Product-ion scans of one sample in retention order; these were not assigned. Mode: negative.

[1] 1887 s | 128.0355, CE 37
#m/e,I
52.102,9
52.156,9
63.473,8
71.277,13
71.281,46
76.515,9
82.163,8
97.383,11
102.652,10
128.036,100

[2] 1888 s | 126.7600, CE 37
#m/e,I
126.905,100

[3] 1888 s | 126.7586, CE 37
#m/e,I
126.905,100

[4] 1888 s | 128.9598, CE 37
#m/e,I
55.871,86
80.361,75
96.411,100
110.232,90

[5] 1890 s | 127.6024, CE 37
#m/e,I
68.044,87
68.283,80
69.543,83
73.450,85
74.596,82
79.383,94
106.795,83
114.816,100

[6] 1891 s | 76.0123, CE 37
#m/e,I
51.866,9
71.245,62
76.012,100

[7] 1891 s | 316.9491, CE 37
#m/e,I
87.984,2
112.986,32
126.905,100

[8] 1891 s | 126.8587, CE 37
#m/e,I
126.905,100
127.050,1

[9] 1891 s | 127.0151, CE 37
#m/e,I
126.905,100

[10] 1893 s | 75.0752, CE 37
#m/e,I
72.993,100
75.075,13

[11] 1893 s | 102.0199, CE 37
#m/e,I
60.825,75
72.672,100

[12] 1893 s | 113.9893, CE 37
#m/e,I
67.229,86
70.681,75
72.953,100
82.197,73
88.745,73

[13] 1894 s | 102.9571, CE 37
#m/e,I
51.936,15
52.918,15
59.014,100
101.112,19

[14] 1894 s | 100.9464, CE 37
#m/e,I
72.402,1
84.951,5
100.946,100

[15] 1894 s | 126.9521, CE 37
#m/e,I
126.905,100
127.052,1

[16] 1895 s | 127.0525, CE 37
#m/e,I
126.905,100

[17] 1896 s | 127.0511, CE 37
#m/e,I
126.905,100

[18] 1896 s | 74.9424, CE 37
#m/e,I
72.993,100
74.942,8

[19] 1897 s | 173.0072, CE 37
#m/e,I
70.164,3
72.565,6
75.009,100
84.566,3
99.005,3
154.948,52

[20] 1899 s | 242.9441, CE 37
#m/e,I
53.082,2
118.966,16
146.962,51
174.957,100

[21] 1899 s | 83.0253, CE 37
#m/e,I
66.138,11
70.478,41
70.483,65
70.888,8
79.429,8
83.025,100

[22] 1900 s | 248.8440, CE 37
#m/e,I
63.985,7
87.953,6
98.949,100
112.986,79
126.905,12
248.845,9

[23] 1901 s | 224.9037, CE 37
#m/e,I
126.905,100
224.903,4

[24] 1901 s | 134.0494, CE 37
#m/e,I
52.239,4
70.461,4
73.362,4
78.623,5
92.026,9
107.037,19
134.048,100

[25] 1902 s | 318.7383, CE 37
#m/e,I
57.146,2
72.119,3
73.254,2
75.537,2
83.502,2
109.243,2
126.905,24
188.566,1
274.281,1
318.739,100

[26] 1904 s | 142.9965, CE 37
#m/e,I
61.406,5
64.435,4
72.600,5
75.009,100
77.823,5
99.796,4
112.580,5
113.287,4

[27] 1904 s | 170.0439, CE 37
#m/e,I
59.442,5
88.848,5
90.941,4
102.056,100

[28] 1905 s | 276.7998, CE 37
#m/e,I
126.905,100
276.800,80

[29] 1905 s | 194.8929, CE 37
#m/e,I
126.905,100
194.893,5

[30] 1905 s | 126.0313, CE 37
#m/e,I
52.926,80
53.633,75
61.915,97
73.337,89
74.717,99
90.708,96
108.581,100
113.518,80

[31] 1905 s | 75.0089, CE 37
#m/e,I
72.993,7
75.009,100

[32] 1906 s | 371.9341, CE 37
#m/e,I
50.712,2
53.934,2
72.609,3
73.540,2
81.325,2
81.695,2
90.339,3
117.165,3
126.905,100
190.290,2

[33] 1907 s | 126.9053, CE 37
#m/e,I
126.905,100

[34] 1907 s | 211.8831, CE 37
#m/e,I
50.110,4
53.555,4
71.372,5
76.725,4
126.905,100
175.731,4
197.700,4

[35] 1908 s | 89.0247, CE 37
#m/e,I
57.383,52
63.949,54
66.086,52
72.554,51
89.025,100

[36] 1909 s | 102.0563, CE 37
#m/e,I
53.974,57
72.552,100
94.678,57
102.056,67

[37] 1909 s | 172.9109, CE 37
#m/e,I
72.101,8
75.009,100
85.934,4
112.961,3
149.965,3
150.832,4
154.948,44
156.985,3

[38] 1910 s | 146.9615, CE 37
#m/e,I
52.825,26
58.057,26
70.030,23
72.074,100
81.138,27
84.615,22
107.624,26
113.710,25

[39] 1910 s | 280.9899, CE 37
#m/e,I
84.904,48
87.009,94
120.028,44
133.891,47
176.980,100
213.001,71

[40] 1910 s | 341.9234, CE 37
#m/e,I
118.118,9
126.905,100
137.003,10
325.110,9

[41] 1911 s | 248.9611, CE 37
#m/e,I
98.949,84
112.986,100
126.906,10

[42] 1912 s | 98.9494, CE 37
#m/e,I
82.954,4
98.949,100

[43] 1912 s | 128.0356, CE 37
#m/e,I
56.409,12
58.712,12
65.427,11
71.280,73
86.056,12
89.818,12
96.463,12
96.828,11
128.036,100

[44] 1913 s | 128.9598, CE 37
#m/e,I
72.407,100
93.557,50

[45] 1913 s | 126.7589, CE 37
#m/e,I
126.905,100
127.049,1

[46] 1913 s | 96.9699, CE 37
#m/e,I
54.125,11
64.381,8
72.346,9
72.969,10
78.959,100

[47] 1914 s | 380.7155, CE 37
#m/e,I
126.905,100
380.716,14

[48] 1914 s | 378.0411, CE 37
#m/e,I
55.070,51
102.056,85
112.986,100
318.207,50
323.763,51
370.272,51

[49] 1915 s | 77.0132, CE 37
#m/e,I
51.224,46
52.378,51
59.707,54
73.284,42
77.013,100

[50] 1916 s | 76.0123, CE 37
#m/e,I
64.790,11
71.245,68
76.012,100

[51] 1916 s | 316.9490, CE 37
#m/e,I
112.986,49
126.905,100
143.103,3

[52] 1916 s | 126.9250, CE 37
#m/e,I
126.905,100

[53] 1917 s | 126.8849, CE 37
#m/e,I
126.905,100

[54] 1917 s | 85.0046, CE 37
#m/e,I
53.739,80
55.494,80
72.758,91
73.117,86
78.464,93
85.005,100

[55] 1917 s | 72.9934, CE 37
#m/e,I
58.452,52
72.993,100

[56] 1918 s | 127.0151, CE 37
#m/e,I
126.905,100
127.049,1

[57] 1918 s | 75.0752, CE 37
#m/e,I
70.955,12
70.959,19
72.993,100
75.074,9

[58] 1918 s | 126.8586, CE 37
#m/e,I
126.756,1
126.905,100
127.049,1

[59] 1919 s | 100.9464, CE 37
#m/e,I
74.914,1
80.003,1
84.951,4
100.946,100

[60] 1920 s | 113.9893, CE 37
#m/e,I
52.925,89
65.965,87
68.990,100
109.035,89

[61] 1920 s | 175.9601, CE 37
#m/e,I
118.967,28
147.965,100
163.026,16

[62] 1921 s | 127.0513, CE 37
#m/e,I
126.905,100

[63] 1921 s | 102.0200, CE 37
#m/e,I
52.230,100
96.841,95

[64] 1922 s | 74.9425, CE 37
#m/e,I
72.993,100
74.942,19

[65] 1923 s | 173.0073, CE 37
#m/e,I
54.667,3
69.227,3
72.564,4
75.009,100
131.672,4
154.948,50

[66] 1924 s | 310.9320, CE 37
#m/e,I
51.220,10
64.950,8
80.317,8
83.324,7
146.962,31
174.956,100
181.427,9

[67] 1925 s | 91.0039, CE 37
#m/e,I
70.480,100
82.000,7

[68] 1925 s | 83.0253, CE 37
#m/e,I
75.166,10
83.025,100

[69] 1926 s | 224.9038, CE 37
#m/e,I
70.000,8
82.073,8
126.905,100

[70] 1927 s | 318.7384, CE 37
#m/e,I
126.905,26
199.158,3
231.889,3
318.738,100

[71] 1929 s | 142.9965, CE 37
#m/e,I
75.009,100
75.706,12
82.533,13
96.645,12
96.767,15

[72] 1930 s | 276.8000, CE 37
#m/e,I
126.905,100
276.800,91

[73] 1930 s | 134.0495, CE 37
#m/e,I
51.791,5
54.376,5
56.632,5
59.392,5
69.659,5
72.278,10
82.111,5
107.037,35
126.189,5
134.048,100

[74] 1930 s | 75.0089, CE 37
#m/e,I
72.993,7
75.009,100

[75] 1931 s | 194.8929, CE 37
#m/e,I
126.905,100
194.894,3

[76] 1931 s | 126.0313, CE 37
#m/e,I
56.223,85
56.596,96
64.684,89
65.106,100
71.632,81
75.300,81
78.938,88
110.714,86
118.520,79
126.032,80

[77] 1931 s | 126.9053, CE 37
#m/e,I
71.006,1
126.905,100

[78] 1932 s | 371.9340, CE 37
#m/e,I
60.150,3
61.769,3
72.606,4
126.905,100
162.628,3
209.421,3

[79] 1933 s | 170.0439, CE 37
#m/e,I
53.917,7
61.149,7
67.661,7
87.587,8
93.699,9
102.056,100
118.736,6

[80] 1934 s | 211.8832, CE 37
#m/e,I
61.988,6
126.038,6
126.905,100
140.090,5
201.153,5

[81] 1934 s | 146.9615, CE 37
#m/e,I
52.271,72
64.073,91
72.550,100
72.554,81
99.814,87
101.025,92
107.372,75
111.602,72
137.250,80

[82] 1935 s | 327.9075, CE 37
#m/e,I
59.654,7
65.234,7
89.380,8
97.550,8
126.905,100
145.301,8

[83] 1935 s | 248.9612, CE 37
#m/e,I
73.014,7
98.949,56
112.986,100
126.905,8
167.044,5

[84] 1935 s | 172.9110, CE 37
#m/e,I
75.009,100
75.040,3
83.108,3
154.948,51

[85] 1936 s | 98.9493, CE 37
#m/e,I
82.954,5
98.949,100

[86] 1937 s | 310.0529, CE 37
#m/e,I
102.057,91
126.905,30
170.044,62
174.078,100
191.217,28

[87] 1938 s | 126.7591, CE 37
#m/e,I
126.905,100

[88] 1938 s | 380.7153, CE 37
#m/e,I
72.368,3
126.905,100
380.718,12

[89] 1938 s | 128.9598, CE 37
#m/e,I
62.447,96
80.380,100

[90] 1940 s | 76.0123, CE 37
#m/e,I
70.785,15
70.980,76
76.012,100

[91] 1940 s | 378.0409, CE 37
#m/e,I
69.883,41
71.877,37
88.102,40
91.938,39
102.056,100
112.986,69
170.044,54
174.079,43

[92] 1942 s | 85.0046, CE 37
#m/e,I
51.924,71
57.730,74
82.061,98
85.005,100

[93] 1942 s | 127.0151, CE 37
#m/e,I
126.905,100

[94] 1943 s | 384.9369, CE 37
#m/e,I
77.012,11
82.086,13
112.986,100
274.930,13
312.005,10

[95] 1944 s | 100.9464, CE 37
#m/e,I
72.391,2
72.394,1
78.662,1
83.272,1
83.776,1
84.951,1
97.389,1
100.946,100

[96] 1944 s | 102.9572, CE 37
#m/e,I
59.014,100
62.376,85
62.468,67
64.804,78
65.099,69
68.634,80

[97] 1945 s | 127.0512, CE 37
#m/e,I
126.905,100
127.049,1

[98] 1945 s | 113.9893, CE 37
#m/e,I
72.403,100
84.222,60
97.942,63

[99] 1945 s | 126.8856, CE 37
#m/e,I
126.905,100
127.048,1

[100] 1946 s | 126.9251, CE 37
#m/e,I
126.905,100
127.049,1

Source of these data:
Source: Mus musculus
Instrument: Thermo Q Exactive Plus Orbitrap
Preparation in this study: Hepatocytes extracted on dry ice with 80:20 methanol:water, dried, reconstituted in acetonitrile:methanol:water; mixed mode HILICpak VT50 2D column, Q Exactive Plus, negative ESI, full MS 65-975 m/z.
Treatment: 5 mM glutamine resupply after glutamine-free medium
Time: 60 min after glutamine
Material: primary hepatocytes
Genotype: wild type
Sample: chromatography: Other; HILICpak VT50 2D column (150 mm x 2.0 mm, 5 µm particle size, Shodex, Japan)
Title: GLS2KO vs WT mouse hepatocytes
